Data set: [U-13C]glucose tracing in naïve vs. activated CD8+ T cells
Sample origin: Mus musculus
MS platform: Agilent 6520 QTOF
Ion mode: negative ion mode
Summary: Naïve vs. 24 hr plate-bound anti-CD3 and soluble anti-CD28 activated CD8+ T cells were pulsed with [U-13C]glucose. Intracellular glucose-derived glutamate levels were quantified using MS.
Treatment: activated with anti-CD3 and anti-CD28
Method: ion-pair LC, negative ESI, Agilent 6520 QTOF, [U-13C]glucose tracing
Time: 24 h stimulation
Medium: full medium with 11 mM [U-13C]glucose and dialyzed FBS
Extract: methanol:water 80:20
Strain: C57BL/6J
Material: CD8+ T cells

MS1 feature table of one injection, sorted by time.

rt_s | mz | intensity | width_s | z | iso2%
213 | 186.999 | 1.3e3 | 8 | - | -
213 | 175.004 | 1.3e3 | 13 | - | -
214 | 265.002 | 2.2e3 | 5 | 1 | -
214 | 429.013 | 1.6e3 | 3 | - | -
214 | 162.991 | 3.9e3 | 11 | - | -
214 | 319.005 | 2.6e3 | 3 | - | -
214 | 104.034 | 2.5e3 | 20 | - | -
214 | 437.017 | 2.2e3 | 12 | - | -
214 | 427.018 | 1.7e3 | 16 | - | -
214 | 409.009 | 1.7e3 | 1 | - | -
214 | 537.022 | 1.5e3 | 2 | - | -
214 | 461.024 | 1.5e3 | 5 | - | -
214 | 201.002 | 1.2e3 | 2 | - | -
214 | 259.006 | 3.5e3 | 44 | - | -
214 | 299.016 | 2.6e3 | 6 | - | -
214 | 281.008 | 2.0e3 | 6 | - | -
214 | 443.021 | 1.8e3 | 13 | - | -
214 | 425.018 | 1.7e3 | 12 | - | -
214 | 377.017 | 1.6e3 | 10 | - | -
214 | 545.028 | 1.5e3 | 19 | - | -
214 | 477.024 | 1.5e3 | 14 | - | -
214 | 311.014 | 1.4e3 | 3 | - | -
214 | 103.029 | 2.7e3 | 5 | - | -
214 | 220.997 | 1.6e3 | 3 | - | -
214 | 315.008 | 1.6e3 | 2 | - | -
214 | 459.031 | 1.4e3 | 1 | - | -
214 | 215.004 | 1.3e3 | 13 | - | -
215 | 343.011 | 2.1e3 | 14 | - | -
215 | 379.010 | 2.1e3 | 15 | 1 | -
215 | 491.028 | 1.3e3 | 5 | - | -
215 | 349.011 | 2.4e3 | 10 | - | -
215 | 345.017 | 1.9e3 | 4 | - | -
215 | 275.004 | 1.8e3 | 9 | - | -
215 | 263.004 | 1.7e3 | 3 | - | -
215 | 207.007 | 1.5e3 | 30 | - | -
215 | 503.024 | 1.3e3 | 17 | - | -
215 | 118.993 | 4.2e3 | 9 | - | -
215 | 165.014 | 2.4e3 | 6 | - | -
215 | 237.000 | 2.0e3 | 12 | - | -
215 | 411.013 | 1.8e3 | 27 | - | -
215 | 433.018 | 1.7e3 | 21 | - | -
215 | 151.000 | 1.7e3 | 16 | - | -
215 | 315.013 | 1.6e3 | 5 | - | -
215 | 189.027 | 1.6e3 | 2 | - | -
215 | 135.971 | 1.4e3 | 14 | - | -
215 | 485.021 | 1.4e3 | 26 | - | -
215 | 509.025 | 1.3e3 | 1 | - | -
215 | 102.027 | 4.7e3 | 23 | - | -
215 | 134.894 | 2.2e3 | 13 | - | -
215 | 391.012 | 2.1e3 | 30 | - | -
215 | 329.009 | 2.1e3 | 24 | - | -
215 | 230.055 | 2.0e3 | 16 | - | -
215 | 115.920 | 1.8e3 | 23 | - | -
215 | 519.027 | 1.5e3 | 28 | - | -
215 | 523.025 | 1.4e3 | 12 | - | -
215 | 293.004 | 1.4e3 | 16 | - | -
215 | 547.030 | 1.3e3 | 19 | - | -
215 | 205.012 | 1.3e3 | 3 | - | -
215 | 164.013 | 1.2e3 | 7 | - | -
215 | 553.024 | 1.2e3 | 18 | - | -
216 | 269.001 | 2.5e3 | 26 | - | -
216 | 192.997 | 2.1e3 | 3 | - | -
216 | 383.016 | 2.0e3 | 29 | - | -
216 | 289.010 | 1.9e3 | 4 | - | -
216 | 143.034 | 1.8e3 | 7 | - | -
216 | 251.005 | 1.6e3 | 3 | - | -
216 | 243.001 | 1.5e3 | 5 | - | -
216 | 497.027 | 1.5e3 | 15 | - | -
216 | 507.026 | 1.4e3 | 9 | - | -
216 | 565.032 | 1.2e3 | 23 | - | -
216 | 117.005 | 3.4e3 | 2 | - | -
216 | 89.005 | 2.8e3 | 26 | - | -
216 | 381.015 | 2.8e3 | 9 | - | -
216 | 223.004 | 2.6e3 | 5 | - | -
216 | 319.009 | 2.5e3 | 6 | - | -
216 | 301.013 | 2.2e3 | 13 | - | -
216 | 363.023 | 2.2e3 | 17 | - | -
216 | 257.005 | 1.9e3 | 21 | - | -
216 | 313.019 | 1.7e3 | 2 | - | -
216 | 531.014 | 1.7e3 | 6 | - | -
216 | 435.018 | 1.6e3 | 29 | - | -
216 | 479.024 | 1.5e3 | 11 | - | -
216 | 116.927 | 1.3e3 | 18 | - | -
216 | 211.004 | 1.2e3 | 1 | - | -
216 | 539.025 | 1.2e3 | 15 | - | -
216 | 276.999 | 3.4e3 | 41 | - | -
216 | 253.001 | 2.2e3 | 13 | - | -
216 | 375.013 | 2.0e3 | 10 | 1 | -
216 | 279.061 | 1.9e3 | 2 | - | -
216 | 303.010 | 1.9e3 | 2 | - | -
216 | 132.923 | 1.8e3 | 26 | - | -
216 | 279.003 | 1.6e3 | 7 | - | -
216 | 509.033 | 1.4e3 | 2 | - | -
216 | 134.963 | 2.7e3 | 8 | - | -
216 | 353.006 | 1.8e3 | 3 | - | -
216 | 527.028 | 1.7e3 | 10 | - | -
216 | 459.021 | 1.5e3 | 3 | - | -
216 | 447.019 | 1.5e3 | 4 | - | -
217 | 381.018 | 2.8e3 | 29 | - | -
217 | 335.007 | 2.4e3 | 11 | - | -
217 | 437.022 | 2.1e3 | 20 | 1 | -
217 | 423.016 | 2.0e3 | 13 | - | -
217 | 144.041 | 1.9e3 | 19 | - | -
217 | 180.995 | 1.8e3 | 12 | - | -
217 | 495.027 | 1.8e3 | 29 | 1 | -
217 | 255.009 | 1.8e3 | 5 | - | -
217 | 145.924 | 1.2e3 | 19 | - | -
217 | 299.018 | 2.8e3 | 13 | - | -
217 | 101.933 | 2.5e3 | 22 | - | -
217 | 305.015 | 2.1e3 | 7 | - | -
217 | 461.021 | 1.7e3 | 10 | - | -
217 | 105.035 | 1.3e3 | 8 | - | -
217 | 248.999 | 2.8e3 | 3 | - | -
217 | 331.013 | 2.6e3 | 13 | - | -
217 | 222.999 | 2.0e3 | 1 | - | -
217 | 351.014 | 2.0e3 | 2 | - | -
217 | 347.010 | 1.7e3 | 10 | - | -
217 | 453.019 | 1.7e3 | 42 | - | -
217 | 447.023 | 1.6e3 | 21 | - | -
217 | 457.023 | 1.5e3 | 2 | - | -
217 | 523.032 | 1.4e3 | 5 | - | -
217 | 191.008 | 1.3e3 | 2 | - | -
217 | 591.039 | 1.2e3 | 4 | - | -
217 | 273.017 | 2.4e3 | 7 | - | -
217 | 281.013 | 2.3e3 | 3 | - | -
217 | 287.009 | 2.3e3 | 21 | - | -
217 | 331.019 | 2.3e3 | 5 | - | -
217 | 513.027 | 2.0e3 | 37 | 1 | -
217 | 397.014 | 1.8e3 | 23 | - | -
217 | 465.020 | 1.6e3 | 5 | 1 | 101
217 | 569.032 | 1.4e3 | 10 | - | -
218 | 317.010 | 3.2e3 | 23 | - | -
218 | 333.012 | 2.1e3 | 19 | - | -
218 | 187.047 | 2.1e3 | 5 | - | -
218 | 305.011 | 1.8e3 | 3 | - | -
218 | 493.020 | 1.7e3 | 3 | - | -
218 | 311.013 | 1.6e3 | 9 | - | -
218 | 489.022 | 1.5e3 | 9 | - | -
218 | 293.183 | 1.5e3 | 5 | - | -
218 | 239.002 | 1.4e3 | 3 | - | -
218 | 541.030 | 1.4e3 | 21 | - | -
218 | 543.030 | 1.3e3 | 16 | - | -
218 | 491.021 | 1.6e3 | 9 | - | -
218 | 221.003 | 1.6e3 | 3 | - | -
218 | 271.002 | 1.4e3 | 1 | - | -
218 | 243.004 | 1.4e3 | 3 | - | -
218 | 197.005 | 1.3e3 | 9 | - | -
218 | 265.150 | 2.6e3 | 6 | 1 | -
218 | 445.024 | 2.0e3 | 12 | 1 | -
218 | 212.999 | 1.6e3 | 5 | - | -
218 | 293.010 | 1.2e3 | 5 | - | -
218 | 613.032 | 1.2e3 | 3 | - | -
218 | 233.015 | 1.2e3 | 3 | - | -
218 | 295.017 | 2.0e3 | 7 | - | -
218 | 278.999 | 1.6e3 | 3 | - | -
219 | 451.020 | 1.9e3 | 4 | - | -
219 | 223.005 | 1.7e3 | 4 | - | -
219 | 371.014 | 1.7e3 | 16 | - | -
219 | 289.016 | 1.7e3 | 1 | - | -
219 | 353.014 | 1.5e3 | 3 | - | -
219 | 555.031 | 1.2e3 | 17 | - | -
219 | 269.002 | 2.7e3 | 2 | - | -
219 | 415.021 | 1.9e3 | 26 | - | -
219 | 441.019 | 1.9e3 | 19 | - | -
219 | 229.004 | 1.8e3 | 11 | - | -
219 | 159.001 | 1.6e3 | 4 | - | -
219 | 505.020 | 1.5e3 | 1 | - | -
219 | 319.010 | 2.1e3 | 5 | - | -
219 | 563.027 | 1.5e3 | 19 | - | -
219 | 207.005 | 1.5e3 | 3 | - | -
219 | 573.032 | 1.4e3 | 7 | - | -
219 | 479.027 | 1.4e3 | 3 | - | -
219 | 535.029 | 1.4e3 | 27 | - | -
219 | 303.007 | 2.0e3 | 7 | - | -
219 | 469.022 | 1.9e3 | 12 | - | -
219 | 393.015 | 1.8e3 | 11 | - | -
219 | 427.025 | 1.7e3 | 18 | - | -
219 | 549.025 | 1.4e3 | 5 | - | -
219 | 575.033 | 1.2e3 | 11 | - | -
220 | 323.013 | 2.6e3 | 15 | - | -
220 | 449.018 | 2.1e3 | 35 | - | -
220 | 313.017 | 1.7e3 | 2 | - | -
220 | 180.999 | 1.7e3 | 3 | - | -
220 | 517.026 | 1.5e3 | 10 | - | -
220 | 215.005 | 1.3e3 | 5 | - | -
220 | 197.809 | 1.2e3 | 12 | - | -
220 | 162.996 | 3.0e3 | 4 | - | -
220 | 283.010 | 1.9e3 | 13 | - | -
220 | 237.005 | 1.9e3 | 2 | - | -
220 | 439.021 | 1.7e3 | 2 | - | -
220 | 451.026 | 1.7e3 | 2 | - | -
220 | 225.002 | 2.3e3 | 28 | - | -
220 | 455.020 | 1.9e3 | 20 | - | -
220 | 295.013 | 1.8e3 | 5 | - | -
220 | 515.026 | 1.4e3 | 20 | - | -
220 | 239.006 | 1.2e3 | 2 | - | -
220 | 285.005 | 3.7e3 | 33 | 1 | -
220 | 413.024 | 2.4e3 | 8 | - | -
220 | 217.019 | 2.3e3 | 6 | - | -
220 | 253.001 | 2.0e3 | 8 | - | -
